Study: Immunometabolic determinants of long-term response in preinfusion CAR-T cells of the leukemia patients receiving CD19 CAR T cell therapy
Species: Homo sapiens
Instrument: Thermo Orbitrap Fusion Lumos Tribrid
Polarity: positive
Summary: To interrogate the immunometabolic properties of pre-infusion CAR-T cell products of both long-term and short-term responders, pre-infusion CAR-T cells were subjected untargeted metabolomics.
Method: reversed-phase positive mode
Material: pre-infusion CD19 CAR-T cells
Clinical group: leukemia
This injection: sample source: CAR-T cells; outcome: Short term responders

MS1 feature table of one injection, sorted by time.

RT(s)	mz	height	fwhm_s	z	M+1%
855	156.0655	1.6e5	102	-	-
856	113.0345	6.1e5	16	-	-
857	137.1324	7.7e5	3	-	-
857	132.0655	3.7e5	58	-	-
857	201.1234	2.4e5	152	-	-
857	149.0449	6.1e5	104	-	-
857	157.0972	4.4e5	137	-	-
857	521.1370	2.7e5	86	-	-
857	197.1536	2.5e5	129	-	-
857	430.0893	2.0e5	88	-	-
857	120.0556	1.9e5	129	-	-
857	448.1182	1.6e5	92	-	-
858	143.0703	1.7e5	97	-	-
858	135.9453	5.7e5	4	-	-
858	113.0345	5.4e5	3	-	-
858	270.2423	4.2e5	104	-	-
858	184.9857	2.4e5	104	-	-
859	137.1324	8.7e5	8	-	-
859	298.0828	8.3e5	69	-	-
859	225.0607	7.8e5	69	-	-
859	268.9784	6.0e5	77	-	-
859	503.1075	3.6e5	102	-	-
859	283.0480	1.9e5	68	-	-
859	139.9632	1.9e5	110	-	-
859	224.0683	1.8e5	5	-	-
859	183.1745	1.7e5	109	-	-
860	123.1168	2.2e5	13	-	-
861	130.0498	6.0e5	7	-	-
861	135.9453	5.6e5	8	-	-
861	110.0086	2.0e5	95	-	-
861	111.0440	1.8e5	88	-	-
861	111.0804	1.8e5	100	-	-
861	138.0661	1.5e5	28	-	-
863	281.0510	1.4e6	69	-	-
863	373.0807	1.1e6	81	-	-
863	285.0097	5.7e5	69	-	-
863	227.0223	5.5e5	67	-	-
863	114.0548	4.8e5	4	-	-
863	301.0589	4.2e5	69	-	-
863	225.0430	1.1e6	75	-	-
